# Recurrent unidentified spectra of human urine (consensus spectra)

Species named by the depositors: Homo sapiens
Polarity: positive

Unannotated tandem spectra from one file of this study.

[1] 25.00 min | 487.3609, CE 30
mz <- c(76.9686, 80.9479, 117.0922, 178.2263, 186.8887, 201.9855, 211.9026, 228.9986, 230.1350, 230.9938, 296.3589, 367.0843, 371.4538, 487.3606)
intensity <- c(1, 2, 1, 5, 2, 1, 1, 3, 1, 2, 1, 1, 1, 100)

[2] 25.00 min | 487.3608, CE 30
mz <- c(57.9551, 69.0955, 129.9814, 163.9100, 165.2015, 166.1552, 168.8098, 173.0780, 184.8887, 190.8591, 204.1592, 228.9976, 263.9296, 313.8364, 365.7612, 375.8719, 391.7587, 416.6897, 438.5366, 451.7577, 470.4256, 474.0465, 487.3605)
intensity <- c(1, 1, 1, 1, 1, 1, 1, 1, 1, 1, 1, 2, 1, 1, 1, 1, 1, 1, 1, 1, 1, 1, 100)

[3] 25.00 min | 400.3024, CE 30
mz <- c(64.0060, 68.9589, 80.9478, 85.1076, 97.0752, 97.9925, 121.0649, 178.2146, 184.8891, 195.0602, 228.9982, 230.9938, 280.8606, 311.2943, 350.3938)
intensity <- c(17, 22, 39, 17, 22, 15, 25, 33, 40, 100, 26, 29, 37, 26, 21)

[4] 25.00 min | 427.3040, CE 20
mz <- c(427.2473, 427.3036, 427.3383)
intensity <- c(5, 100, 4)

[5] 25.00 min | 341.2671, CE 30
mz <- c(80.9479, 81.0699, 90.9767, 93.0368, 107.8516, 109.1432, 178.1190, 178.2274, 184.8889, 210.9370, 253.0378, 261.9637, 267.0082, 279.9741, 294.8365, 330.8487, 341.2670)
intensity <- c(4, 2, 2, 3, 2, 2, 2, 3, 2, 2, 2, 3, 2, 2, 3, 1, 100)

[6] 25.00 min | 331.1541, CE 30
mz <- c(64.9706, 77.0759, 90.8903, 101.9878, 173.0784, 177.0426, 198.2175, 204.8727, 204.8837, 209.0134, 264.8123, 266.8737, 320.0056, 331.1535)
intensity <- c(1, 2, 1, 2, 3, 2, 2, 5, 2, 2, 2, 2, 2, 100)

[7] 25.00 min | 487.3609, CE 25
mz <- c(228.9979, 487.3604)
intensity <- c(2, 100)

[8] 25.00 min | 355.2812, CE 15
mz <- c(228.9982, 308.8995, 331.9156, 355.2811)
intensity <- c(2, 2, 2, 100)

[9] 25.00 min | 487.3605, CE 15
mz <- c(487.3601)
intensity <- c(100)

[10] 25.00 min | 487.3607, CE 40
mz <- c(80.9478, 184.8887, 228.9979, 305.1568, 487.3603)
intensity <- c(1, 2, 2, 1, 100)

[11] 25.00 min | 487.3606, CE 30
mz <- c(184.8888, 228.9979, 230.9929, 487.3600)
intensity <- c(1, 2, 1, 100)

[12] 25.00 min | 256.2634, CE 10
mz <- c(190.0120, 215.9913, 234.0019, 239.1490, 256.2635)
intensity <- c(1, 2, 2, 1, 100)

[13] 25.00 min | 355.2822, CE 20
mz <- c(290.8898, 308.9003, 309.9008, 331.9164, 355.2820)
intensity <- c(1, 6, 1, 2, 100)

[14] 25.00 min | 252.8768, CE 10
mz <- c(184.8890, 207.0163, 248.0429, 252.8764)
intensity <- c(73, 100, 2, 5)

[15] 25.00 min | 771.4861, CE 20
mz <- c(89.0586, 133.0849, 184.0725, 195.0020, 195.0983, 489.3549, 515.3704, 771.4868)
intensity <- c(3, 3, 10, 4, 3, 1, 1, 100)

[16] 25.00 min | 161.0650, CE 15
mz <- c(72.0810, 96.9412, 113.0361, 114.9566, 116.1072, 116.9740, 117.0389, 119.9575, 126.0441, 132.9691, 137.9679, 139.0519, 148.0572, 161.0651)
intensity <- c(1, 1, 1, 2, 1, 1, 1, 18, 5, 1, 4, 25, 4, 100)

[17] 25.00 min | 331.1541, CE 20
mz <- c(178.2274, 228.9777, 262.8922, 266.8732, 284.8835, 331.1536)
intensity <- c(1, 1, 1, 4, 1, 100)

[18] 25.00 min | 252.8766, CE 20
mz <- c(80.9479, 162.9898, 184.8890, 205.0005, 207.0163, 248.0424)
intensity <- c(3, 4, 83, 7, 100, 3)

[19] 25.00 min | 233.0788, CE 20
mz <- c(84.9598, 96.9219, 119.0017, 137.0122, 160.0284, 163.0280, 175.1314, 181.0386, 186.0442, 204.0546, 207.0542, 209.9789, 212.9220, 215.0893, 225.0648, 230.0703, 233.0791)
intensity <- c(2, 4, 2, 3, 2, 12, 4, 14, 3, 13, 28, 4, 6, 10, 2, 10, 100)

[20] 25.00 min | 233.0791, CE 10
mz <- c(96.9220, 139.9882, 189.0439, 203.0120, 206.9118, 207.0545, 209.9790, 224.9224, 233.0794)
intensity <- c(1, 1, 1, 1, 1, 2, 1, 1, 100)

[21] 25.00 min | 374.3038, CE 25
mz <- c(90.9768, 374.3037)
intensity <- c(2, 100)

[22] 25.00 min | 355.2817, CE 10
mz <- c(228.9981, 308.8996, 331.9157, 355.2815)
intensity <- c(2, 1, 3, 100)

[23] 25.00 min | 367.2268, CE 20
mz <- c(321.1223, 367.2267)
intensity <- c(2, 100)

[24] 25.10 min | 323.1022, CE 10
mz <- c(276.8542, 277.0965, 282.9052, 294.8750, 295.1070, 299.8711, 300.8699, 300.9162, 317.8909, 318.1227, 323.1021)
intensity <- c(4, 100, 4, 5, 3, 15, 11, 16, 5, 3, 39)

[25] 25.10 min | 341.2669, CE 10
mz <- c(54.9239, 56.0123, 56.9063, 79.0596, 80.9479, 84.0588, 91.0574, 141.8281, 162.9073, 164.9987, 168.1412, 190.9021, 200.8627, 201.0528, 221.7702, 229.2309, 239.0953, 294.8373, 295.9326, 299.9441, 300.7899, 300.8776, 317.8012, 318.7995, 318.8886, 323.2769, 336.8970, 341.2669)
intensity <- c(1, 1, 1, 1, 2, 1, 1, 1, 1, 1, 1, 1, 1, 1, 1, 1, 1, 1, 1, 1, 1, 12, 2, 2, 4, 2, 2, 100)

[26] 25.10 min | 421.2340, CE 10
mz <- c(89.9548, 178.2274, 216.9230, 226.9521, 239.1495, 252.1169, 315.7610, 351.8362, 379.8136, 421.2335)
intensity <- c(1, 2, 3, 2, 3, 2, 2, 2, 2, 100)

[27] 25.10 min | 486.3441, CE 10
mz <- c(52.0524, 60.0246, 83.0841, 86.9670, 237.9894, 288.9219, 315.1816, 324.2291, 384.4254, 390.4740, 397.4734, 418.8802, 431.7282, 441.3212, 449.0984, 450.0596, 464.8583, 486.3432)
intensity <- c(1, 2, 3, 3, 2, 4, 5, 2, 3, 3, 3, 6, 3, 8, 3, 3, 3, 100)

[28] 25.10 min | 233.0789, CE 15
mz <- c(78.9061, 80.0230, 80.9478, 96.9220, 110.0644, 139.8770, 147.1189, 173.0785, 186.8881, 206.9753, 209.9794, 233.0790)
intensity <- c(3, 3, 5, 32, 3, 5, 5, 25, 5, 12, 27, 100)

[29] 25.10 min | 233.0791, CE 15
mz <- c(68.9151, 84.9598, 90.9014, 139.9882, 155.8447, 163.0280, 181.0254, 181.0387, 183.1501, 191.9624, 192.9919, 203.0117, 204.0549, 207.0542, 209.9787, 212.9222, 218.1722, 230.0706, 233.0791)
intensity <- c(1, 3, 1, 3, 2, 6, 2, 6, 2, 3, 2, 2, 4, 19, 3, 6, 2, 6, 100)

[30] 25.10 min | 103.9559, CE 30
mz <- c(58.0654, 60.9579, 62.9293, 90.0200, 100.0247)
intensity <- c(4, 12, 100, 5, 4)
